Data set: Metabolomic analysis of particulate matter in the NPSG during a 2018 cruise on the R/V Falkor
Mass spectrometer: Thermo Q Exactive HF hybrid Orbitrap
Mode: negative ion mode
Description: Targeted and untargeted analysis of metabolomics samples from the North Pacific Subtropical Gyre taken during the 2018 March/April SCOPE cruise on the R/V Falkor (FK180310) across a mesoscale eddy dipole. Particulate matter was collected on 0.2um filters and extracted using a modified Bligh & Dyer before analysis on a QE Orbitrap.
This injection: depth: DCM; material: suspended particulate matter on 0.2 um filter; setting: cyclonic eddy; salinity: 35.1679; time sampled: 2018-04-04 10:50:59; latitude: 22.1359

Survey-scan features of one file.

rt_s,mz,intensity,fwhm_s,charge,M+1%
291,199.134,1.4e5,54,-,-
292,114.935,6.4e5,52,-,-
292,60.870,5.3e5,9,-,-
292,389.183,1.1e5,7,-,-
293,227.129,1.9e5,31,-,-
293,165.019,1.4e5,23,-,-
293,189.113,1.2e5,5,-,-
293,60.975,1.2e5,7,-,-
294,239.140,1.1e5,7,-,-
294,231.124,9.2e4,6,-,-
295,61.004,2.2e5,30,-,-
295,312.902,1.5e5,13,-,-
296,60.870,5.1e5,7,-,-
296,185.118,1.3e5,9,-,-
296,205.108,1.2e5,14,-,-
297,293.125,1.7e5,8,-,-
298,247.119,1.9e5,103,-,-
298,158.007,1.1e5,8,-,-
298,183.066,9.8e4,12,-,-
299,257.140,1.8e5,36,-,-
299,200.173,1.4e5,22,-,-
300,131.035,4.4e5,6,-,-
300,186.078,2.4e5,9,-,-
300,144.056,1.3e5,5,-,-
300,363.166,1.2e5,7,-,-
300,562.875,1.2e5,7,-,-
301,213.149,5.0e5,238,-,-
301,107.024,1.5e5,5,-,-
301,127.075,1.4e5,25,-,-
301,319.140,1.4e5,24,-,-
301,283.119,9.0e4,5,-,-
302,99.019,1.5e5,26,-,-
302,325.185,1.4e5,11,-,-
302,60.979,1.4e5,11,-,-
302,154.087,1.0e5,25,-,-
303,61.017,7.1e5,15,-,-
303,96.976,3.1e5,323,-,-
303,169.086,1.3e5,20,-,-
303,114.019,1.2e5,7,-,-
303,122.060,1.1e5,11,-,-
303,111.019,1.0e5,11,-,-
303,60.968,2.6e5,9,-,-
304,111.044,1.5e5,54,-,-
305,61.002,7.1e5,5,-,-
305,60.870,5.2e5,9,-,-
305,60.974,1.8e5,9,-,-
305,61.009,1.7e5,21,-,-
305,145.086,1.0e5,14,-,-
306,137.940,1.4e5,31,-,-
306,77.968,1.2e5,13,-,-
306,393.214,1.1e5,11,-,-
306,389.182,1.1e5,10,-,-
307,61.009,1.7e5,28,-,-
308,135.944,3.0e5,95,-,-
308,61.027,2.6e5,14,-,-
309,65.013,2.8e5,5,-,-
309,60.974,1.9e5,15,-,-
309,299.150,1.6e5,104,-,-
309,124.998,1.6e5,77,-,-
309,99.019,1.3e5,4,-,-
310,127.075,1.3e5,6,-,-
310,147.066,1.3e5,14,-,-
311,125.899,1.1e5,16,-,-
311,260.122,1.0e5,6,-,-
312,239.140,1.4e5,69,-,-
312,78.918,1.1e5,22,-,-
312,247.082,1.0e5,8,-,-
313,61.017,2.8e5,9,-,-
313,60.957,2.2e5,10,-,-
313,130.086,1.9e5,17,-,-
313,99.044,3.7e5,436,-,-
314,301.130,1.7e5,144,-,-
314,150.055,1.2e5,34,-,-
314,144.975,1.0e5,13,-,-
315,61.017,6.8e5,10,-,-
315,130.040,4.5e5,5,-,-
315,120.056,4.3e5,6,-,-
315,131.035,3.9e5,6,-,-
315,121.051,2.9e5,8,-,-
315,148.051,2.9e5,15,-,-
315,61.003,2.4e5,17,-,-
315,144.056,1.2e5,8,-,-
316,65.997,5.4e5,8,-,-
316,82.040,5.3e5,8,-,-
316,82.029,5.3e5,8,-,-
316,92.024,5.1e5,6,-,-
316,68.013,4.6e5,5,-,-
316,65.013,4.5e5,3,-,-
316,150.066,3.2e5,14,-,-
316,124.051,3.1e5,5,-,-
316,111.055,3.0e5,5,-,-
316,114.019,2.3e5,9,-,-
316,99.019,2.3e5,5,-,-
316,107.024,2.3e5,13,-,-
316,133.051,2.3e5,7,-,-
316,186.078,2.2e5,5,-,-
316,74.024,1.9e5,8,-,-
316,122.035,1.9e5,14,-,-
316,93.008,1.9e5,11,-,-
316,111.019,1.4e5,58,-,-
316,162.067,1.3e5,11,-,-
316,205.108,1.2e5,9,-,-
316,137.035,1.1e5,14,-,-
317,152.001,1.1e5,18,-,-
317,365.182,1.1e5,8,-,-
318,138.066,1.8e5,9,-,-
318,245.139,1.6e5,73,-,-
318,274.138,1.4e5,13,-,-
318,231.124,1.1e5,50,-,-
318,198.078,1.1e5,5,-,-
319,373.187,1.5e5,61,-,-
319,357.192,1.1e5,11,-,-
321,157.086,1.5e5,91,-,-
321,165.019,1.4e5,15,-,-
321,123.044,1.1e5,70,-,-
322,307.140,2.4e5,54,-,-
322,60.974,1.6e5,16,-,-
322,225.113,1.1e5,27,-,-
322,403.198,1.0e5,7,-,-
323,227.202,1.9e5,107,-,-
323,293.161,1.2e5,15,-,-
323,96.984,9.2e4,7,-,-
324,135.970,5.7e5,126,-,-
324,120.056,4.5e5,5,-,-
324,105.045,4.4e5,14,-,-
324,171.066,3.8e5,4,-,-
324,134.035,3.7e5,14,-,-
324,131.035,3.6e5,5,-,-
324,136.051,3.0e5,13,-,-
324,61.027,2.5e5,19,-,-
324,61.009,1.8e5,31,-,-
324,119.034,1.7e5,56,-,-
324,78.918,1.7e5,25,-,-
325,336.328,1.7e5,63,-,-
325,180.052,1.5e5,7,-,-
325,361.187,9.6e4,12,-,-
326,335.172,3.1e5,72,-,-
326,137.940,1.1e5,5,-,-
326,115.033,9.3e4,10,-,-
327,562.875,1.5e5,4,-,-
328,60.967,5.6e5,10,-,-
328,375.203,2.6e5,60,-,-
328,329.161,1.6e5,21,-,-
329,205.160,1.2e5,25,-,-
329,125.060,1.1e5,42,-,-
329,169.086,1.0e5,26,-,-
329,357.193,1.0e5,5,-,-
330,60.870,6.1e5,21,-,-
330,61.027,2.4e5,22,-,-
330,136.076,2.4e5,173,-,-
330,166.050,1.1e5,101,-,-
330,343.176,1.0e5,5,-,-
330,151.039,9.2e4,10,-,-
331,114.935,6.2e5,72,-,-
331,87.008,5.8e5,80,-,-
331,227.421,1.8e5,15,-,-
331,247.082,1.7e5,24,-,-
331,153.091,1.1e5,14,-,-
331,433.245,9.9e4,29,-,-
331,189.113,1.1e5,58,-,-
333,127.075,1.2e5,12,-,-
334,166.054,6.2e5,450,-,-
334,215.165,1.7e5,21,-,-
334,227.417,1.7e5,18,-,-
334,260.122,1.5e5,36,-,-
334,111.044,1.3e5,49,-,-
334,361.151,1.1e5,5,-,-
334,144.974,9.7e4,22,-,-
335,219.087,5.3e5,141,-,-
335,203.092,5.2e5,282,-,-
335,95.979,4.7e5,351,-,-
335,273.098,2.5e5,57,-,-
335,185.154,2.5e5,12,-,-
335,305.125,2.2e5,61,-,-
335,562.875,1.4e5,9,-,-
335,389.219,1.1e5,5,-,-
335,137.940,1.1e5,40,-,-
336,161.081,6.1e5,293,-,-
336,131.035,3.9e5,4,-,-
336,147.066,2.5e5,10,-,-
336,162.067,1.9e5,12,-,-
336,133.051,1.9e5,15,-,-
336,191.092,1.7e5,43,-,-
336,93.008,1.3e5,14,-,-
336,299.114,1.3e5,34,-,-
336,200.173,1.2e5,23,-,-
336,96.056,1.2e5,7,-,-
336,169.050,9.0e4,21,-,-
337,231.087,5.0e5,132,-,-
337,347.172,3.1e5,50,-,-
337,303.145,2.1e5,33,-,-
337,325.185,1.2e5,20,-,-
338,333.156,4.7e5,52,1,21
338,317.161,4.3e5,82,-,-
338,61.036,2.0e5,28,-,-
338,317.124,9.2e4,16,-,-
339,60.957,2.5e5,69,-,-
339,261.135,1.6e5,61,-,-
339,403.197,1.6e5,26,-,-
339,72.008,9.5e4,15,-,-
339,359.171,1.2e5,16,-,-
339,407.230,9.1e4,9,-,-
340,215.092,6.2e5,290,-,-
340,257.140,1.8e5,57,-,-
340,60.974,1.4e5,31,-,-
340,449.240,1.3e5,31,-,-
340,243.160,1.1e5,30,-,-
341,177.076,5.5e5,122,-,-
341,105.045,4.0e5,10,-,-
341,391.198,2.9e5,58,-,-
341,275.150,1.8e5,86,-,-
341,235.082,1.8e5,73,-,-
341,203.056,1.5e5,107,-,-
341,290.133,1.3e5,55,-,-
341,102.055,1.1e5,21,-,-
342,87.044,4.5e5,49,-,-
342,293.176,1.8e5,67,-,-
342,301.166,1.7e5,30,-,-
342,363.166,1.5e5,66,-,-
342,283.119,1.3e5,48,-,-
343,273.135,5.6e5,310,-,-
343,315.145,2.0e5,52,-,-
343,60.979,1.5e5,18,-,-
343,125.060,1.1e5,51,-,-
343,417.213,1.0e5,6,-,-
344,233.103,3.8e5,134,-,-
344,65.013,3.3e5,6,-,-
344,278.133,2.0e5,49,-,-
345,217.108,3.5e5,130,-,-
345,61.027,2.3e5,38,-,-
345,217.072,1.7e5,94,-,-
345,131.083,1.5e5,22,-,-
345,285.135,1.4e5,27,-,-
345,185.118,1.2e5,56,-,-
346,116.071,3.8e5,19,-,-
346,261.098,1.5e5,56,-,-
347,60.870,4.7e5,10,-,-
347,178.072,3.9e5,18,-,-
347,277.166,1.8e5,64,-,-
347,205.108,1.3e5,46,-,-
347,189.040,9.4e4,8,-,-
348,235.119,3.7e5,90,-,-
348,100.039,1.3e5,13,-,-
348,61.009,1.3e5,15,-,-
349,219.124,3.0e5,56,-,-
349,331.177,2.1e5,81,-,-
349,345.156,1.6e5,62,-,-
349,321.156,1.1e5,20,-,-
349,199.061,1.0e5,15,-,-
349,153.091,9.1e4,22,-,-
349,275.114,3.3e5,65,-,-
349,225.113,1.0e5,43,-,-
350,60.967,5.2e5,5,-,-
350,82.029,5.0e5,5,-,-
350,92.024,4.9e5,4,-,-
350,65.013,4.8e5,4,-,-
350,68.013,4.0e5,5,-,-
350,122.035,2.8e5,6,-,-
350,61.017,2.5e5,7,-,-
350,138.066,2.1e5,10,-,-
350,162.067,1.9e5,15,-,-
350,74.024,1.7e5,33,-,-
350,393.214,1.3e5,31,-,-
350,113.035,1.2e5,28,-,-
350,121.040,1.0e5,8,-,-
351,132.983,2.1e5,64,-,-
351,130.086,1.2e5,6,-,-
351,125.899,1.0e5,42,-,-
351,287.150,1.0e5,41,-,-
351,361.187,1.0e5,23,-,-
351,336.328,9.9e4,19,-,-
352,293.125,1.5e5,46,-,-
352,562.875,1.4e5,16,-,-
352,61.037,9.9e4,4,-,-
353,60.870,5.1e5,8,-,-
353,331.140,1.6e5,70,-,-
353,255.088,9.3e4,26,-,-
354,405.213,1.5e5,49,-,-
355,61.001,6.7e5,8,-,-
355,389.182,1.4e5,52,-,-
356,169.086,1.3e5,26,-,-
356,274.139,1.0e5,8,-,-
356,259.155,1.0e5,9,-,-
357,127.039,3.1e5,9,-,-
358,60.957,1.8e5,5,-,-
358,61.010,1.3e5,10,-,-
359,311.169,1.6e5,22,-,-
359,200.173,9.1e4,23,-,-
360,227.420,1.4e5,25,-,-
360,305.161,1.0e5,38,-,-
360,447.224,1.0e5,24,-,-
361,60.982,4.0e5,6,-,-
363,151.062,2.0e5,19,-,-
363,174.048,9.9e4,12,-,-
363,407.193,9.2e4,15,-,-
365,130.040,3.2e5,6,-,-
365,172.062,1.1e5,8,-,-
365,90.009,9.6e4,12,-,-
367,162.041,9.9e4,30,-,-
368,60.967,5.4e5,8,-,-
368,60.870,4.0e5,14,-,-
369,61.017,2.1e5,8,-,-
370,72.992,1.0e5,15,-,-
371,61.017,4.6e5,8,-,-
371,127.039,3.1e5,31,-,-
373,133.984,1.1e5,28,-,-
376,61.036,1.3e5,11,-,-
377,64.000,1.1e5,7,-,-
377,348.870,9.6e4,10,-,-
378,61.001,4.0e5,5,-,-
379,60.983,6.4e5,10,-,-
379,60.870,3.8e5,7,-,-
380,146.071,1.0e5,13,-,-
380,125.035,9.9e4,38,-,-
380,95.983,9.7e4,10,-,-
381,68.013,4.6e5,7,-,-
381,110.035,3.5e5,4,-,-
381,66.009,3.5e5,7,-,-
381,121.051,3.3e5,5,-,-
381,136.051,3.3e5,6,-,-
381,163.062,3.2e5,6,-,-
381,107.024,3.1e5,4,-,-
381,122.035,3.0e5,6,-,-
381,95.024,2.4e5,5,-,-
381,138.066,2.2e5,4,-,-
381,99.019,2.0e5,6,-,-
381,108.019,1.9e5,7,-,-
381,139.016,1.5e5,23,-,-
381,108.056,1.5e5,5,-,-
381,111.055,1.5e5,18,-,-
381,121.040,1.3e5,5,-,-
381,97.040,1.3e5,6,-,-
381,144.056,1.2e5,5,-,-
381,69.008,1.2e5,7,-,-
381,130.983,1.0e5,19,-,-
381,90.009,1.0e5,5,-,-
382,449.240,9.0e4,7,-,-
383,79.956,1.2e5,18,-,-
384,102.988,4.4e5,46,-,-
384,126.986,1.1e5,9,-,-
385,60.870,4.3e5,13,-,-
385,231.124,1.0e5,11,-,-
386,61.010,1.2e5,11,-,-
386,349.187,9.6e4,12,-,-
387,60.967,6.0e5,5,-,-
387,188.939,1.3e5,7,-,-
387,84.990,1.3e5,32,-,-
387,166.957,1.2e5,5,-,-
388,61.017,5.2e5,5,-,-
388,123.901,2.4e5,106,-,-
388,61.036,1.9e5,14,-,-
389,121.028,2.0e5,72,-,-
389,325.185,1.1e5,9,-,-
389,321.156,1.1e5,26,-,-
389,229.072,9.7e4,35,-,-
391,87.044,4.1e5,120,-,-
391,131.035,2.7e5,7,-,-
391,130.040,2.5e5,6,-,-
391,133.051,2.3e5,5,-,-
391,198.078,1.3e5,8,-,-
391,65.013,3.7e5,6,-,-
391,92.024,3.2e5,8,-,-
391,96.008,1.2e5,35,-,-
391,96.056,1.2e5,11,-,-
392,108.019,1.4e5,8,-,-
392,61.009,1.3e5,35,-,-
392,74.024,1.1e5,13,-,-
393,562.875,1.3e5,54,-,-
393,238.949,1.0e5,49,-,-
395,114.935,4.8e5,32,-,-
395,60.957,2.1e5,9,-,-
395,255.088,1.1e5,23,-,-
397,122.060,1.3e5,29,-,-
397,301.130,1.2e5,18,-,-
397,153.091,9.3e4,7,-,-
398,61.027,2.0e5,37,-,-
398,60.978,1.4e5,15,-,-
399,60.870,4.6e5,10,-,-
399,60.974,1.4e5,35,-,-
400,138.066,1.5e5,5,-,-
400,169.086,1.1e5,22,-,-
400,227.202,1.0e5,8,-,-
401,136.012,1.4e5,9,-,-
401,133.015,3.7e5,14,-,-
401,172.023,1.9e5,18,-,-
401,198.078,1.3e5,5,-,-
401,189.113,1.1e5,11,-,-
402,190.022,2.0e5,13,-,-
402,249.098,1.5e5,33,-,-
402,96.969,9.7e4,30,-,-
403,74.024,1.2e5,6,-,-
403,215.165,9.2e4,15,-,-
404,130.040,3.0e5,14,-,-
404,121.051,3.0e5,25,-,-
404,118.040,2.8e5,6,-,-
404,93.008,1.5e5,24,-,-
404,227.417,1.5e5,19,-,-
404,162.067,1.4e5,14,-,-
404,260.122,9.6e4,4,-,-
405,123.055,2.4e5,32,-,-
